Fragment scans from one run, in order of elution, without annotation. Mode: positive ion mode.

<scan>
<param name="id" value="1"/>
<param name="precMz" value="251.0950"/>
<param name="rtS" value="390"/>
<mz>91.0547 121.0284 121.0335 123.0808 143.0923 145.1032 149.0201 149.0264 150.0229 151.0127 154.9784 161.1011 175.1084 191.1043 191.1492 192.0626 193.0515 193.0908 194.1069 209.1206 223.0804 223.1300</mz>
<intensity>7 26 11 13 20 11 52 100 8 14 14 8 7 7 9 9 24 8 7 9 9 11</intensity>
</scan>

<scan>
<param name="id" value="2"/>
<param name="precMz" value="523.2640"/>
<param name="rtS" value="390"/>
<mz>109.0666 123.0813 139.0790 195.0960 207.0706 209.1193 213.0136 253.1106 293.1841 325.1742 353.1394 353.1881 365.1926 390.1476 391.2033 392.1322 461.2848 463.1942 463.2684 464.2426 464.2750 505.2649</mz>
<intensity>50 50 50 84 55 50 52 49 77 49 85 76 64 88 50 49 65 64 100 49 59 52</intensity>
</scan>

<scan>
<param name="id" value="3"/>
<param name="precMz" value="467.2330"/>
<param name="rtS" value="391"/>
<mz>103.0617 116.1138 123.0391 149.0250 150.0324 181.0816 221.1122 237.1118 249.1491 277.1431 281.1423 295.1500 295.1628 296.2226 305.0607 335.1800 339.2102 349.1951 394.1995 407.2319 449.2115 449.2476</mz>
<intensity>39 25 25 34 31 72 43 55 24 35 24 100 30 26 26 37 33 42 30 37 26 31</intensity>
</scan>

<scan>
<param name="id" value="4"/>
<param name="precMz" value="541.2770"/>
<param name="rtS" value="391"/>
<mz>149.0270 181.0808 181.0893 195.0992 224.1039 229.0410 229.0493 237.1185 239.1156 253.0958 265.1078 269.1443 295.1485 369.1899 409.2144 411.2313 421.1091 427.2319 427.2530 437.2390 441.2925 481.2489</mz>
<intensity>34 47 30 56 30 41 51 63 31 35 100 31 55 44 49 41 46 36 37 30 40 30</intensity>
</scan>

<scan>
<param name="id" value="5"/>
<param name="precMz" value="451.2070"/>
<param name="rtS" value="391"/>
<mz>125.0219 181.0779 181.0887 189.0544 197.0841 205.0845 205.0936 207.0648 233.1537 252.1363 279.1489 280.1359 289.1435 293.1452 307.1576 335.1935 363.2119 377.2087 391.2179 393.2220 405.2216 433.2357</mz>
<intensity>55 65 52 43 47 47 51 81 56 47 42 74 57 58 42 57 45 46 53 100 48 59</intensity>
</scan>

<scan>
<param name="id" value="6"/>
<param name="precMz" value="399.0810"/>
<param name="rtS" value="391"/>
<mz>112.0813 112.1116 123.0770 133.0350 149.0215 155.1139 189.0556 189.1705 193.0476 193.0585 194.0542 215.0615 233.0852 257.1292 267.1474 296.1080 297.0396 318.1143 320.1748 341.0659 342.0720 382.2790</mz>
<intensity>2 2 3 3 16 5 21 3 23 10 5 3 7 2 3 6 31 3 4 100 10 2</intensity>
</scan>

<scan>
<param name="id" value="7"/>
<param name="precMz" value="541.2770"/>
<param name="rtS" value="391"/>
<mz>121.1077 149.0258 155.0730 181.0829 195.1008 207.0663 229.0421 229.0542 237.1089 239.1313 253.1047 253.1379 265.1084 295.1129 295.1606 311.1422 353.1999 369.1885 409.2253 421.1072 482.2838 509.3003</mz>
<intensity>25 30 20 33 22 62 44 62 26 20 20 20 100 40 21 23 20 28 45 32 20 23</intensity>
</scan>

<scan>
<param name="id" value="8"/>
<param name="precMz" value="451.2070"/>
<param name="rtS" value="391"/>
<mz>121.1000 123.0404 193.0816 205.0847 205.1206 222.1291 223.0926 231.1133 251.1048 264.1352 293.1354 303.1631 319.1487 335.1888 350.1371 363.1821 363.2110 389.2454 393.2216 393.2375 394.2288 433.2556</mz>
<intensity>66 34 54 54 36 63 39 35 47 34 41 33 41 35 38 39 43 35 100 43 37 95</intensity>
</scan>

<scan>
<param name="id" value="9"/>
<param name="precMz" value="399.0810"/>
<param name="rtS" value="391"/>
<mz>97.0649 104.0281 112.1114 113.1154 121.1023 135.0765 143.0508 144.0920 149.0245 189.0579 193.0497 194.0670 209.1176 248.1593 297.0349 297.0463 298.0495 312.1928 313.1437 341.0674 342.0663 342.0781</mz>
<intensity>4 4 6 5 4 5 4 5 35 28 29 8 6 6 27 29 16 5 5 100 4 6</intensity>
</scan>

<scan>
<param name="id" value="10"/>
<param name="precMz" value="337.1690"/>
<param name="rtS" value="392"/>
<mz>95.0885 107.0121 107.0852 112.1200 114.0957 123.0383 125.0552 145.0987 147.1144 165.0863 165.0970 181.0811 183.0564 187.1587 205.1227 249.1470 279.1539 280.1589 291.2013 297.1382 319.1854 320.2426</mz>
<intensity>28 17 20 18 34 19 18 20 17 21 29 25 17 23 20 23 100 21 35 26 24 25</intensity>
</scan>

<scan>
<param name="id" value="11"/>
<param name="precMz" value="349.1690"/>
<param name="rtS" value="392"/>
<mz>67.0560 109.0652 117.0747 123.0793 159.1243 163.0842 179.0679 187.1485 203.1028 211.0901 211.0984 221.1111 247.1634 261.1821 261.1932 287.1999 289.1432 291.1435 291.1621 303.1504 303.1894 331.1936</mz>
<intensity>18 18 18 47 23 22 21 23 23 25 41 20 18 67 42 18 61 30 100 23 22 87</intensity>
</scan>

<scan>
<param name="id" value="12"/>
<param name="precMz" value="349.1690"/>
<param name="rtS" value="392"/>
<mz>99.1099 121.1001 123.0794 145.1038 159.1217 179.0757 193.1113 197.0919 204.1873 206.1516 221.1065 221.1170 249.1452 261.1530 261.1846 273.1400 287.1996 289.1321 291.1548 303.1947 309.1603 331.1903</mz>
<intensity>16 18 42 22 17 16 20 18 31 18 16 35 18 20 76 24 17 16 46 29 38 100</intensity>
</scan>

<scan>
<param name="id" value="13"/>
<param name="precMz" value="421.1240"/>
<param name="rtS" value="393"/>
<mz>111.0437 127.0400 129.0538 133.0307 149.0235 150.0296 157.0496 189.0547 190.0560 191.0712 207.0664 208.0726 215.0928 247.0983 248.0991 265.1039 277.0709 278.0762 335.1103 335.1219 336.1131 403.2158</mz>
<intensity>3 6 5 4 100 2 8 64 3 6 75 4 5 35 3 7 99 11 6 3 3 3</intensity>
</scan>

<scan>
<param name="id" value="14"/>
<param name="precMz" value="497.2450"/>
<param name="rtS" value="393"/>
<mz>181.0908 193.0853 195.1075 237.1196 251.1228 251.1364 253.0989 253.1485 255.1229 265.1071 269.1391 277.1499 297.2564 309.1598 323.1826 365.1982 367.2091 397.3115 399.8841 409.2205 437.2543 497.2502</mz>
<intensity>18 33 31 23 57 35 18 30 19 31 21 24 41 21 19 46 20 32 27 29 45 100</intensity>
</scan>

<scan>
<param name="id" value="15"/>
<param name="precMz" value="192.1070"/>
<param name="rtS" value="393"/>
<mz>77.0437 91.0554 91.0617 93.0555 93.0661 94.0804 95.0885 96.0845 104.0616 110.0076 119.0489 128.0670 131.0833 133.1059 135.0824 135.1152 151.0559 152.0570 157.0648 175.0412 178.0650 178.0909</mz>
<intensity>7 64 15 6 12 6 8 11 6 23 100 6 7 8 11 7 47 10 6 6 8 13</intensity>
</scan>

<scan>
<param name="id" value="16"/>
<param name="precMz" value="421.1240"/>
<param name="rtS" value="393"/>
<mz>127.0391 129.0561 133.0269 149.0236 157.0498 189.0547 190.0581 191.0701 193.0821 207.0655 208.0701 215.0910 247.0961 248.1011 265.1080 277.0707 278.0737 278.0854 333.2062 335.1120 385.2558 403.2159</mz>
<intensity>6 3 4 100 4 73 7 7 3 76 5 6 36 4 5 89 7 3 3 12 3 3</intensity>
</scan>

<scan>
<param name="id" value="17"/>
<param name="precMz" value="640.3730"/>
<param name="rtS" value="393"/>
<mz>89.0627 121.0637 121.0715 133.0855 147.0814 153.0964 165.0903 165.1013 207.0650 209.1133 209.1232 221.1413 247.1043 255.1550 265.0978 265.1115 297.1748 379.2172 397.2459 411.2221 491.2114 565.2143</mz>
<intensity>15 73 36 89 16 24 100 21 51 23 27 31 18 13 14 23 25 16 16 27 16 14</intensity>
</scan>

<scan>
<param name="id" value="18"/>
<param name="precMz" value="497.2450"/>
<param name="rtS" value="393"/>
<mz>181.0827 183.0718 193.0829 195.0978 209.0809 235.1413 249.1164 251.0878 251.1196 251.1368 265.1121 265.1395 267.1263 269.1393 279.1570 297.2571 309.1652 325.1619 365.2052 409.2180 425.2210 437.2456</mz>
<intensity>41 33 88 58 33 36 42 31 53 41 58 61 31 40 31 40 42 100 71 75 33 65</intensity>
</scan>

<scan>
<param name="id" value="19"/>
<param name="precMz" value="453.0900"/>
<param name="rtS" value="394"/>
<mz>123.0413 123.0914 149.0231 160.1159 171.0056 185.0618 193.0845 207.0656 208.0623 208.0697 229.0480 230.0525 247.0540 251.1259 265.1085 287.0944 305.0953 321.1744 339.1435 365.1929 372.2296 395.2122</mz>
<intensity>2 2 38 2 16 3 3 67 3 2 100 7 2 2 5 4 7 3 2 4 2 3</intensity>
</scan>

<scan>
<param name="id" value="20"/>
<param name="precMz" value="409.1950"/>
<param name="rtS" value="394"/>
<mz>105.0740 123.0823 132.0193 135.0870 197.0770 206.0840 212.0394 221.1135 223.0939 237.1130 253.1100 277.1418 291.1556 295.1471 321.1701 321.2413 349.1966 351.1761 351.2181 391.2249 391.2373 391.2531</mz>
<intensity>25 33 24 33 50 36 28 39 26 56 28 30 26 33 24 23 100 59 41 24 37 43</intensity>
</scan>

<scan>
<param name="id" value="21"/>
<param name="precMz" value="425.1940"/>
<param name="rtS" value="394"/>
<mz>111.0500 112.1156 123.0840 137.1053 181.0905 197.0794 223.0891 233.1129 237.1089 251.1215 253.1516 267.1573 293.1362 293.1744 309.1720 311.1944 325.1977 326.2276 343.1707 365.2047 365.2266 367.2098</mz>
<intensity>35 28 83 41 33 34 36 49 35 29 56 34 80 100 30 53 36 31 30 51 38 40</intensity>
</scan>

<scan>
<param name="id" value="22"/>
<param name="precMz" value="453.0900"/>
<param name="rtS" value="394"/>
<mz>149.0234 171.0026 171.0139 181.0854 205.0515 207.0667 208.0685 209.0787 229.0490 230.0533 247.0648 251.1302 255.1346 265.1022 265.1365 295.1864 305.0977 305.1115 321.1636 365.1968 395.2063 435.2346</mz>
<intensity>60 14 6 5 7 75 4 4 100 9 4 4 4 14 5 4 25 9 4 7 5 5</intensity>
</scan>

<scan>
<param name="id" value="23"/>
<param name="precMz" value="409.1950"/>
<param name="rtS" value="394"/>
<mz>107.0827 121.0649 124.0916 181.0819 183.0715 195.1064 197.0806 207.1050 209.0821 219.1058 221.1200 237.1095 255.1237 277.1411 278.1496 291.1500 347.2191 349.2006 351.1818 351.2122 391.2192 391.3092</mz>
<intensity>32 41 33 54 41 34 50 37 38 64 32 76 36 100 34 32 34 74 88 37 54 41</intensity>
</scan>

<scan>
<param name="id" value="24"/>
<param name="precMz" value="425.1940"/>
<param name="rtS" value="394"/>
<mz>123.0423 177.0885 179.0993 179.1160 181.0793 182.0559 183.0627 195.1046 221.1197 223.0900 233.1194 235.1275 250.1210 253.1416 293.1362 293.1747 295.1504 311.1819 365.1944 365.2204 365.2455 407.2557</mz>
<intensity>33 18 27 24 31 19 25 31 20 28 25 20 19 40 23 47 37 54 71 100 21 22</intensity>
</scan>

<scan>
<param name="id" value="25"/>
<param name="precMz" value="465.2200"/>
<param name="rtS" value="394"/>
<mz>123.0814 149.0322 180.0850 207.0970 265.1153 277.1432 293.1359 307.1504 313.1364 317.1910 351.1833 403.2346 405.1936 405.2194 405.2433 406.2284 407.2014 407.2383 415.4286 422.2867 447.2420 447.2666</mz>
<intensity>30 37 27 31 38 31 57 28 31 38 54 34 63 100 51 33 53 29 32 33 29 43</intensity>
</scan>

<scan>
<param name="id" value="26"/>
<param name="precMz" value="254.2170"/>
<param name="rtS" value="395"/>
<mz>55.0530 55.0599 67.0564 69.0709 71.0494 79.0527 81.0707 83.0849 93.0757 95.0846 97.1040 109.0995 114.1308 137.1282 142.1673 154.1596 172.1702 173.1702 173.1804</mz>
<intensity>1 1 3 8 3 3 15 7 1 20 2 2 1 2 2 4 100 4 2</intensity>
</scan>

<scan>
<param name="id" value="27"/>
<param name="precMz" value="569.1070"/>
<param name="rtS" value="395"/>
<mz>149.0222 171.0063 207.0605 207.0700 229.0477 230.0513 395.0731 403.1040 453.1155 454.1251</mz>
<intensity>6 4 6 11 100 8 8 5 34 5</intensity>
</scan>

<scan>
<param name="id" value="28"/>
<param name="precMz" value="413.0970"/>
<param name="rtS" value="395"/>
<mz>112.1180 121.0306 149.0237 150.0276 189.0548 207.0657 208.0691 247.0978 265.1101 297.0403 298.0502 325.1295 355.0824</mz>
<intensity>1 2 100 7 20 41 4 2 4 12 1 1 5</intensity>
</scan>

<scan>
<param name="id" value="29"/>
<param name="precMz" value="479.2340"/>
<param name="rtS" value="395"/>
<mz>123.0795 149.0228 181.0863 207.0627 207.0721 207.0995 249.1128 251.1222 265.1050 265.1172 267.1229 272.2535 277.1418 303.1980 325.1617 342.2119 366.2112 391.2078 391.2445 419.2491 421.2247 438.3368</mz>
<intensity>27 51 33 63 33 31 37 35 89 100 29 26 42 33 41 38 36 53 86 34 36 36</intensity>
</scan>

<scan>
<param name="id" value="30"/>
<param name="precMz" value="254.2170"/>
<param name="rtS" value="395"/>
<mz>55.0560 67.0565 69.0695 71.0522 79.0550 81.0699 83.0863 93.0691 95.0862 96.0911 97.1012 109.1001 128.1428 142.1547 154.1593 172.1696 173.1729</mz>
<intensity>1 2 3 2 3 20 6 1 35 1 2 1 1 1 5 100 8</intensity>
</scan>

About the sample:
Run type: blank
Study: CoverCrop RootExudates LCMS/MS DDA
